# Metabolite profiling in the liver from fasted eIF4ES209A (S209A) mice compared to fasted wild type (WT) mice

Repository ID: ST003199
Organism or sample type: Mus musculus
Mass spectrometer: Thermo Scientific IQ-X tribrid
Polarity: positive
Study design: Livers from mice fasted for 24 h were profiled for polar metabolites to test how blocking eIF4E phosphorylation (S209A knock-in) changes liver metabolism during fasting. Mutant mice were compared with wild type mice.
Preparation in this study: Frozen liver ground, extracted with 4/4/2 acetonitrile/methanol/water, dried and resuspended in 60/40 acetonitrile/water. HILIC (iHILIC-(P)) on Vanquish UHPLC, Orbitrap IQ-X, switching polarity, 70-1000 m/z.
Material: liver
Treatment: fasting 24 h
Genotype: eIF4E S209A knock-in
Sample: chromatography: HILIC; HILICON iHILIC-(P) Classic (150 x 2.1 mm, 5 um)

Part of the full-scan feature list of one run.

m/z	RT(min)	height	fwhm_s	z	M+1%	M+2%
84.081	9.06	6.2e4	9	-	-	-
271.167	9.06	5.9e4	19	-	-	-
370.247	9.06	5.6e4	11	-	-	-
784.943	9.06	5.6e4	11	-	-	-
231.134	9.06	5.5e4	6	-	-	-
279.159	9.06	5.5e4	39	-	-	-
200.184	9.06	5.3e4	25	-	-	-
213.124	9.06	5.2e4	8	-	-	-
469.050	9.06	5.1e4	6	-	-	-
353.220	9.06	5.1e4	13	-	-	-
228.232	9.06	5.0e4	61	-	-	-
467.181	9.06	4.8e4	5	-	-	-
174.128	9.06	4.7e4	83	-	-	-
94.065	9.06	4.7e4	8	-	-	-
131.118	9.06	4.4e4	22	-	-	-
145.134	9.06	4.4e4	73	-	-	-
143.082	9.06	4.2e4	82	-	-	-
309.217	9.06	4.1e4	5	-	-	-
167.082	9.06	4.0e4	77	-	-	-
333.169	9.06	4.0e4	8	-	-	-
223.082	9.06	3.6e4	6	-	-	-
234.146	9.06	3.6e4	8	-	-	-
228.123	9.06	3.4e4	8	-	-	-
194.102	9.06	3.2e4	25	-	-	-
156.102	9.06	3.1e4	8	-	-	-
134.045	9.06	3.0e4	9	-	-	-
200.128	9.06	3.0e4	59	-	-	-
139.018	9.06	3.0e4	19	-	-	-
248.164	9.06	2.9e4	11	-	-	-
310.096	9.09	2.1e5	8	-	-	-
895.661	9.09	1.4e5	14	-	-	-
147.113	9.09	4.2e4	6	-	-	-
310.114	9.11	1.2e5	9	-	-	-
291.155	9.14	3.1e5	9	-	-	-
253.118	9.14	2.1e5	6	-	-	-
273.037	9.16	3.8e5	9	-	-	-
88.076	9.16	2.5e5	36	-	-	-
266.070	9.16	1.7e5	8	-	-	-
140.995	9.16	1.4e5	6	-	-	-
279.686	9.16	1.1e5	19	-	-	-
103.828	9.19	1.6e5	6	-	-	-
104.091	9.19	9.3e4	20	-	-	-
567.062	9.21	3.2e5	9	-	-	-
104.387	9.21	2.8e5	12	-	-	-
214.048	9.21	2.6e5	9	-	-	-
74.060	9.21	1.5e5	40	-	-	-
589.044	9.24	2.8e5	8	-	-	-
809.011	9.27	3.6e5	8	-	-	-
291.130	9.34	3.9e5	6	-	-	-
295.150	9.37	3.4e5	11	-	-	-
386.048	9.37	2.4e5	11	-	-	-
131.118	9.37	1.0e5	12	-	-	-
170.093	9.37	9.5e4	85	-	-	-
394.194	9.37	9.4e4	9	-	-	-
291.155	9.37	7.9e4	5	-	-	-
352.107	9.39	1.9e5	8	-	-	-
309.166	9.39	1.3e5	8	-	-	-
227.223	9.42	2.3e5	14	-	-	-
503.147	9.42	1.1e5	8	-	-	-
349.118	9.42	8.7e4	63	-	-	-
758.566	9.42	6.1e4	9	-	-	-
300.108	9.42	3.8e4	8	-	-	-
270.064	9.45	1.1e5	6	-	-	-
940.094	9.45	1.0e5	11	-	-	-
559.159	9.45	7.0e4	17	-	-	-
243.074	9.45	4.5e4	8	-	-	-
144.048	9.47	1.3e5	13	-	-	-
347.168	9.47	4.4e4	11	-	-	-
122.071	9.50	3.9e5	13	1	7	-
375.116	9.50	1.3e5	8	-	-	-
160.097	9.50	1.1e5	156	-	-	-
261.037	9.50	4.7e4	8	-	-	-
979.054	9.50	4.7e4	8	-	-	-
333.169	9.50	3.8e4	30	-	-	-
127.039	9.50	3.4e4	6	-	-	-
940.008	9.50	3.0e4	11	-	-	-
205.118	9.52	6.6e4	9	-	-	-
304.162	9.52	3.6e4	8	-	-	-
328.596	9.55	5.6e4	8	-	-	-
394.092	9.55	5.1e4	9	-	-	-
529.973	9.58	4.7e5	9	1	23	15
277.103	9.58	1.3e5	8	-	-	-
110.071	9.58	8.1e4	85	-	-	-
904.166	9.58	5.9e4	9	-	-	-
627.950	9.58	4.5e4	9	-	-	-
319.162	9.58	3.8e4	11	-	-	-
334.125	9.60	8.7e4	9	-	-	-
571.000	9.60	7.4e4	9	-	-	-
290.099	9.60	5.3e4	11	-	-	-
148.097	9.60	3.4e4	14	-	-	-
137.059	9.60	3.4e4	13	-	-	-
263.088	9.63	4.7e4	9	-	-	-
260.197	9.66	2.9e5	8	1	13	-
428.038	9.66	1.9e5	11	1	13	-
116.107	9.66	1.8e5	13	-	-	-
233.125	9.66	1.7e5	8	-	-	-
308.081	9.66	1.1e5	8	-	-	-
319.114	9.66	7.7e4	8	-	-	-
940.052	9.66	7.1e4	6	-	-	-
810.565	9.66	4.1e4	17	-	-	-
